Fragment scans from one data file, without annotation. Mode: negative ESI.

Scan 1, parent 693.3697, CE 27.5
  59.013|1770
  71.013|1170
  89.023|960
  101.023|880
  195.138|1370
  277.217|1320
  295.228|10000
  296.232|700
  397.135|1810
  415.146|1870

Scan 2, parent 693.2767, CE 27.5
  59.013|4089
  72.992|970
  75.007|1100
  133.050|10000
  187.112|760

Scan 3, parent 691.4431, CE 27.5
  65.038|3130
  97.065|4250
  121.065|6079
  125.096|2469
  185.118|5620
  209.118|2490
  211.133|3101
  235.133|7231
  289.181|2500
  307.192|10000

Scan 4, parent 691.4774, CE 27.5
  81.033|870
  83.049|3120
  98.024|3040
  225.160|1930
  229.144|2020
  230.148|740
  335.125|950
  451.329|1200
  673.466|940
  691.476|10000

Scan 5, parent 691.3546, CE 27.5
  163.112|420
  201.113|2321
  209.118|10000
  210.121|730
  227.129|1479
  253.092|950

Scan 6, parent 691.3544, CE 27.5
  59.013|3621
  71.013|3081
  89.023|2661
  101.023|2440
  113.023|1060
  235.170|3530
  275.201|4470
  293.212|10000
  397.135|6450
  415.146|3960

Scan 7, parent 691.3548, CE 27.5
  59.012|1550
  71.013|1990
  101.023|970
  151.112|1490
  169.123|8149
  209.118|7578
  213.113|1379
  293.212|1310
  659.328|10000
  660.333|1550

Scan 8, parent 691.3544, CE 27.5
  59.013|1710
  71.013|1360
  89.023|1270
  101.023|1030
  195.138|690
  223.133|550
  293.212|10000
  294.215|840
  397.135|2040
  415.146|2360

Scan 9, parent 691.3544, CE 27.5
  59.013|1660
  71.013|1310
  89.023|1050
  101.023|950
  195.138|870
  223.133|590
  293.212|10000
  294.216|890
  397.135|2100
  415.146|2410

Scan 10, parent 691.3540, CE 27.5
  59.013|3630
  71.013|3350
  89.023|2460
  101.023|2371
  113.023|1270
  235.082|1030
  275.202|1550
  293.212|10000
  397.135|6641
  415.146|3401

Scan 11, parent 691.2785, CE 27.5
  61.987|7231
  107.037|1429
  122.060|6279
  152.071|10000
  253.098|2920
  347.140|1750
  418.177|5918
  512.219|6011
  584.227|1801
  647.286|3069

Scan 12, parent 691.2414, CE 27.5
  78.958|3860
  96.959|10000
  152.995|3521
  194.937|400
  241.012|970
  277.217|2240
  315.049|530
  431.027|950
  593.273|5391
  594.277|650

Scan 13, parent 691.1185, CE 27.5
  96.959|10000

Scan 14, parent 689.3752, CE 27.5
  59.013|10000
  71.013|6558
  73.028|1420
  85.028|2981
  89.023|2629
  101.023|3740
  113.023|3540
  485.312|1350
  629.354|7422
  647.365|6602

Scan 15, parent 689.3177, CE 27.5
  59.013|2810
  71.013|2209
  89.023|2959
  101.023|1100
  113.023|1020
  119.034|1150
  131.049|1090
  179.055|1260
  229.144|10000
  279.103|1110

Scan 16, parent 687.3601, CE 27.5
  59.013|10000
  71.013|7041
  85.028|4561
  89.023|3501
  101.023|3660
  113.023|3960
  171.102|2271
  209.118|2561
  627.338|5552
  645.349|5581

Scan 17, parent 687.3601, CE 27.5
  59.013|10000
  71.013|7041
  85.028|4561
  89.023|3501
  101.023|3660
  113.023|3960
  171.102|2271
  209.118|2561
  627.338|5552
  645.349|5581

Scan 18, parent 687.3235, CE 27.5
  59.012|1851
  71.012|1890
  85.028|1490
  96.959|2321
  171.102|1740
  197.118|3560
  207.102|2991
  209.118|3311
  225.113|3799
  687.323|10000

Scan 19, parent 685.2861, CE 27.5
  59.013|10000
  71.013|1070
  87.044|1190
  89.023|1120
  95.049|860
  123.081|4590
  163.112|1370
  179.055|860
  225.113|9180
  441.155|780

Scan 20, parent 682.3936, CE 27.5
  213.149|1390
  229.144|10000
  230.147|560
  438.226|890

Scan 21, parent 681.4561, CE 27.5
  169.123|630
  199.133|910
  211.133|600
  219.100|1040
  221.115|1949
  233.116|1940
  249.111|1591
  329.233|10000
  330.237|720
  351.215|6069

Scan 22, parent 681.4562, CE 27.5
  59.013|1360
  165.128|1780
  211.134|2400
  229.144|1740
  233.116|10000
  249.111|1851
  251.128|3821
  329.233|9731
  351.216|8452
  681.457|1429

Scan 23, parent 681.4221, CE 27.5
  59.013|10000
  71.013|1830
  78.958|520
  85.028|680
  89.023|790
  101.023|1200
  113.023|590
  603.390|2539
  621.401|5088
  622.407|1000

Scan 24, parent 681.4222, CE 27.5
  59.013|10000
  71.013|630
  78.958|530
  101.023|510
  161.045|470

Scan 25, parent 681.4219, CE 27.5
  59.013|10000
  71.013|1940
  73.028|570
  85.028|1020
  101.023|1479
  113.023|860
  415.270|740
  603.390|9658
  604.394|1620
  621.400|1660

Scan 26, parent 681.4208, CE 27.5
  59.013|10000
  71.013|1050
  73.028|420
  85.028|470
  101.023|930
  113.023|470
  459.350|1140
  621.400|5562
  622.403|810

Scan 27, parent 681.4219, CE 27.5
  59.013|10000
  71.013|1730
  89.023|1150
  101.023|1331
  113.023|680
  161.044|580
  459.348|1080
  603.391|680
  621.400|4619
  622.405|820

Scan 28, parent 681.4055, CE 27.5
  59.013|6812
  71.013|3789
  89.023|3201
  101.023|3040
  113.023|1370
  119.034|1180
  235.082|1410
  283.264|10000
  397.135|8579
  415.145|3721

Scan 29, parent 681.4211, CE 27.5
  59.013|10000
  71.013|480
  101.023|440
  425.218|1460
  621.400|450

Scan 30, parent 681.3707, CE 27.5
  59.013|1200
  75.007|10000
  133.050|1780
  431.265|650

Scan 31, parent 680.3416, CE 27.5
  59.013|3069
  61.987|490
  71.012|410
  78.958|4360
  96.968|530
  152.995|4070
  277.217|10000
  278.220|710
  402.117|4060
  680.340|6318

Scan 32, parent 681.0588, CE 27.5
  59.012|900
  71.013|650
  93.033|760
  257.045|750
  326.997|6099
  328.000|560
  421.039|3870
  439.048|570
  601.102|10000
  602.105|1210

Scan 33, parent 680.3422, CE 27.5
  59.013|4050
  71.013|530
  78.958|8398
  96.968|620
  152.995|7549
  277.217|7349
  278.220|650
  402.117|3320
  602.378|630
  680.341|10000

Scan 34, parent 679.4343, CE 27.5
  65.060|6616
  124.004|8599
  152.995|10000
  169.122|9209
  188.790|8574
  379.191|7954
  404.740|8198
  436.130|8374

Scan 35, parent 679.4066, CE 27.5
  59.013|10000
  61.987|710
  71.013|1680
  85.028|670
  101.023|1190
  113.023|760
  161.045|660
  601.375|1300
  619.386|5718
  620.388|590

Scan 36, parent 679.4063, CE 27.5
  59.013|10000
  71.013|620
  101.023|550
  161.044|630
  619.387|540

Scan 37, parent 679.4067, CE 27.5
  59.013|10000
  71.013|650
  101.023|480
  161.045|590
  619.384|400

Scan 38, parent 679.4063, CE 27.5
  59.013|10000
  71.013|670
  101.023|450
  619.385|1760

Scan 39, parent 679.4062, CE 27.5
  59.013|10000
  61.987|490
  71.013|1639
  85.028|490
  89.023|1300
  101.023|1250
  113.023|680
  601.374|7212
  602.378|1479
  619.384|1860

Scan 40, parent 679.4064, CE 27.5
  59.013|10000
  71.013|1730
  78.958|790
  85.028|930
  101.023|1350
  113.023|870
  543.331|870
  601.373|1390
  619.385|8120
  620.388|1180

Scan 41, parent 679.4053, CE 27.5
  59.013|10000
  71.013|1740
  85.028|850
  101.023|1160
  113.023|620
  251.201|910
  457.330|630
  601.375|600
  619.385|8931
  620.388|1689

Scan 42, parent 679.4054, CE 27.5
  59.013|10000
  71.013|970
  85.028|550
  101.023|700
  113.023|470
  457.332|1090
  601.374|540
  619.385|3970
  620.390|750

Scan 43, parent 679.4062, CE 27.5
  59.013|10000
  71.013|1620
  85.028|580
  89.023|1100
  101.023|1120
  113.023|760
  161.044|550
  457.333|590
  601.375|880
  619.385|2810

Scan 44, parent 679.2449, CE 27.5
  59.012|3359
  71.013|3130
  75.007|5542
  89.023|3330
  101.023|1410
  115.039|1379
  119.034|1429
  133.050|4951
  295.103|10000
  353.109|2390

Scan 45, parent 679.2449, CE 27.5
  59.012|3811
  71.012|3181
  75.007|5439
  89.023|3210
  101.023|1830
  113.023|1130
  115.039|1281
  133.050|4580
  295.103|10000
  353.109|2729

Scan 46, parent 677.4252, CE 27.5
  59.013|620
  111.080|1580
  197.118|2561
  219.100|4810
  221.116|1000
  249.111|690
  327.218|10000
  328.221|690
  331.189|1140
  349.199|4851

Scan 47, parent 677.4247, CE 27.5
  59.013|1190
  167.107|1801
  197.118|940
  209.118|1190
  231.100|4851
  249.110|990
  309.207|700
  327.218|10000
  328.221|910
  349.200|1479

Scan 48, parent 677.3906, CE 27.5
  59.013|2759
  71.013|560
  78.958|1650
  141.016|660
  152.995|990
  171.005|660
  259.134|950
  423.203|10000
  424.206|1300

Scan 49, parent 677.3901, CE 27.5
  59.013|10000
  617.369|1740

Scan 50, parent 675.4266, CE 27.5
  59.013|10000

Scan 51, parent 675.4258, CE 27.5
  59.012|10000
  166.098|850

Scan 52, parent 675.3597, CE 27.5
  59.013|810
  96.959|800
  209.118|10000
  211.134|820
  227.128|1541
  229.144|9351
  253.093|2070
  273.124|1120
  317.114|840
  335.125|4351

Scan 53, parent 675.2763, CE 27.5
  71.012|610
  78.958|7222
  96.968|1230
  152.995|7588
  223.001|950
  241.012|1920
  277.217|4651
  315.049|1090
  593.273|10000
  594.276|1460

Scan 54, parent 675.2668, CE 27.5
  122.060|3069
  150.055|2881
  152.071|2900
  209.118|8110
  210.121|2900
  229.145|2120
  283.109|10000
  625.230|2781
  643.240|6431
  675.261|3760

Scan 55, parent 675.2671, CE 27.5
  122.060|990
  136.076|1110
  150.055|1090
  209.118|2350
  229.098|1620
  229.144|2450
  230.120|930
  273.124|2330
  317.114|1851
  335.125|10000

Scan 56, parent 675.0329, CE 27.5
  59.013|1210
  71.013|730
  73.028|1090
  165.018|670
  313.989|5098
  329.012|5562
  330.016|490
  347.023|680
  551.086|10000
  552.089|1530

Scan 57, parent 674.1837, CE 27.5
  61.987|1080
  71.013|710
  78.958|960
  209.118|1970
  211.134|1030
  227.129|980
  511.160|1200
  570.170|2220
  602.162|10000
  603.165|1920

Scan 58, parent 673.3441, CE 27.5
  83.049|430
  209.118|10000
  210.121|600
  227.128|1680
  253.093|560

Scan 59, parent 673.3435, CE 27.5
  71.012|5142
  171.102|1250
  199.134|2771
  207.102|2510
  209.118|7290
  211.133|10000
  225.113|2000
  227.128|6689
  253.093|1630
  673.342|1949

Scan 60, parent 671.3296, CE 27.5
  84.044|660
  93.033|6411
  128.034|590
  197.129|2690
  198.113|600
  215.140|3669
  244.146|1050
  291.172|550
  335.161|10000
  336.164|940

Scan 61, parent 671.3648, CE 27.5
  59.012|10000
  71.012|5659
  73.028|1290
  85.028|2520
  89.023|2260
  101.023|3340
  113.023|2830
  209.118|1851
  611.343|6650
  629.354|7148

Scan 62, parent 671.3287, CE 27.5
  59.012|1130
  163.112|1320
  181.123|1040
  207.102|3850
  209.118|10000
  225.113|6660
  227.129|1910
  461.203|1710
  653.317|1940
  671.327|1801

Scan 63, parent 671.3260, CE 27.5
  59.012|10000
  71.013|620
  141.016|6572
  171.102|1130
  207.102|980
  209.117|3059
  225.113|890
  253.093|1100
  293.211|700
  671.324|580

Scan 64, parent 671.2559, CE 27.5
  99.044|630
  135.044|3970
  176.083|1030
  244.146|10000
  245.150|750
  259.170|1650
  303.160|3201
  465.212|3779
  491.192|610
  509.203|1870

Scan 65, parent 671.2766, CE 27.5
  59.013|10000
  71.012|730
  85.028|540
  101.023|890
  249.134|1920
  291.145|700

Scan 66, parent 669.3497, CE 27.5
  59.012|460
  83.049|500
  195.138|550
  205.123|650
  209.118|10000
  210.121|530
  223.133|6011
  227.128|1500
  253.092|980

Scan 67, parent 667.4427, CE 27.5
  59.013|10000
  71.013|410
  101.023|440
  607.421|1210

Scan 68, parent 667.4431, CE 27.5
  59.013|10000

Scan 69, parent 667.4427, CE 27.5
  59.013|10000

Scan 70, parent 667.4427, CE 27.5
  59.013|10000

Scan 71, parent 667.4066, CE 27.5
  171.102|10000
  172.105|420
  253.093|460
  277.217|4790
  278.221|410

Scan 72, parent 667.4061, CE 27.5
  171.102|8779
  253.092|580
  277.217|10000
  278.221|900

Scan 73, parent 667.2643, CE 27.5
  96.959|10000

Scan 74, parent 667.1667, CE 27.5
  59.013|10000

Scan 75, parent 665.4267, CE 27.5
  59.013|10000
  71.013|570
  89.023|500
  101.023|400
  125.096|440
  587.394|440

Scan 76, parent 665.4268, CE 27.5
  59.013|10000

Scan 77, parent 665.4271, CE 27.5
  59.013|10000
  71.013|1510
  73.028|520
  85.028|690
  101.023|1100
  113.023|640
  161.045|1100
  443.354|1050
  605.406|4341
  606.409|690

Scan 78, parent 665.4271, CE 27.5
  59.013|10000
  71.013|1510
  73.028|520
  85.028|690
  101.023|1100
  113.023|640
  161.045|1100
  443.354|1050
  605.406|4341
  606.409|690

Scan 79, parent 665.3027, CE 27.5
  59.013|9492
  71.013|6709
  73.028|1510
  85.028|3799
  89.023|3259
  101.023|3911
  113.023|3760
  561.291|10000
  562.295|1350
  579.302|7739

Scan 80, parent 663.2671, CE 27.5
  94.029|4299
  111.008|2710
  120.081|7822
  122.060|3440
  152.071|6812
  253.134|4700
  462.203|7690
  559.256|10000
  601.267|5542
  619.276|5122

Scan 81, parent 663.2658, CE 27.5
  57.033|1160
  71.013|1090
  85.028|10000
  147.029|1870
  178.026|1500
  189.055|2430
  191.019|6572
  209.030|5020
  326.064|1429
  370.054|3020

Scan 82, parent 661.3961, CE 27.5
  59.013|10000
  71.013|1400
  78.958|900
  85.028|570
  101.023|1040
  113.023|590
  152.995|630
  161.045|1070
  439.319|670
  601.374|1510

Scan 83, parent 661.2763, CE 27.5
  78.958|10000
  96.968|740
  152.995|6030
  171.006|4431
  279.232|650
  433.236|1500
  661.276|1400

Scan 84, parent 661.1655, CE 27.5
  96.959|10000
  98.023|400

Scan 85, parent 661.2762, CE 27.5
  78.958|10000
  96.968|550
  152.995|5718
  171.006|4099
  279.233|580
  433.236|1740
  661.276|1410

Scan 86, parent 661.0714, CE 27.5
  96.959|10000

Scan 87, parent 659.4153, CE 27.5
  59.013|1140
  163.112|610
  167.107|1970
  197.118|640
  209.118|610
  231.100|10000
  249.113|2849
  309.207|610
  327.218|3870
  349.200|3750

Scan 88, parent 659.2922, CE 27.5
  71.013|590
  96.959|600
  135.044|3391
  276.173|1760
  438.226|5542
  439.228|620
  453.249|10000
  454.252|1050
  497.241|830
  659.292|1190

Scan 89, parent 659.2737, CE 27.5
  78.958|3359
  79.956|930
  80.964|5532
  94.980|1300
  152.995|1890
  164.985|1070
  171.005|1200
  225.007|1980
  577.269|10000
  578.272|1560

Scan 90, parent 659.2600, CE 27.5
  78.958|10000
  96.969|780
  152.995|7251
  171.006|4810
  277.217|470
  431.220|1560
  659.261|1620

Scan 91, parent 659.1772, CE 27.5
  93.033|790
  96.959|1150
  333.076|1500
  403.081|700
  439.118|5649
  467.113|1500
  496.116|2150
  497.123|770
  641.260|2480
  659.176|10000

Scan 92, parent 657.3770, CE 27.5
  61.987|2581
  78.958|1620
  96.959|1550
  171.102|1470
  275.127|1420
  291.198|3760
  309.207|10000
  325.202|4890
  347.188|2321
  657.379|9209

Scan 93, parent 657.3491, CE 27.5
  59.013|1220
  125.096|1110
  171.102|2150
  209.118|2930
  211.133|3679
  233.154|3750
  403.249|2271
  421.260|1479
  639.338|3440
  657.349|10000

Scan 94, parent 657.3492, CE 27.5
  59.013|1400
  171.102|2749
  209.118|2649
  211.134|2710
  233.154|1960
  249.149|1220
  403.249|1639
  421.259|1670
  639.337|1140
  657.349|10000

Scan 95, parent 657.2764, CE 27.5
  59.013|2180
  71.013|1440
  101.023|920
  135.044|1340
  189.091|1600
  274.157|1000
  436.210|1630
  451.234|10000
  452.237|1200
  657.277|1070

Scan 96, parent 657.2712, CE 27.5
  121.029|1860
  131.049|3550
  149.060|1670
  533.196|2539
  563.208|2230
  593.219|1639
  595.234|10000
  596.236|2321
  625.244|4661
  657.266|2920

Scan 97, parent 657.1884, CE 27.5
  108.021|4189
  109.029|1340
  152.011|3799
  153.018|1541
  315.072|10000
  316.075|610

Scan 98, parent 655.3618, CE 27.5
  59.013|1140
  61.987|4280
  71.012|1020
  78.958|1379
  96.959|890
  121.028|1060
  152.995|1250
  601.372|1940
  619.387|1080
  655.356|10000

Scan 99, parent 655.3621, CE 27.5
  59.012|5492
  61.987|10000
  71.013|6597
  78.958|7468
  95.013|2550
  101.023|3069
  113.023|3328
  139.002|4012
  152.995|6561
  417.177|2958

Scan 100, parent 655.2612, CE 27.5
  99.044|2671
  215.071|2400
  243.139|1490
  259.134|700
  271.134|1750
  303.124|840
  315.124|10000
  316.127|910
  623.235|4399
  624.238|600

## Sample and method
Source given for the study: Cucurbita moschata
Mass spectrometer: Q Exactive
Dataset: Reference metabolome of Cucurbita moschata, several tissues, redundant spectra removed
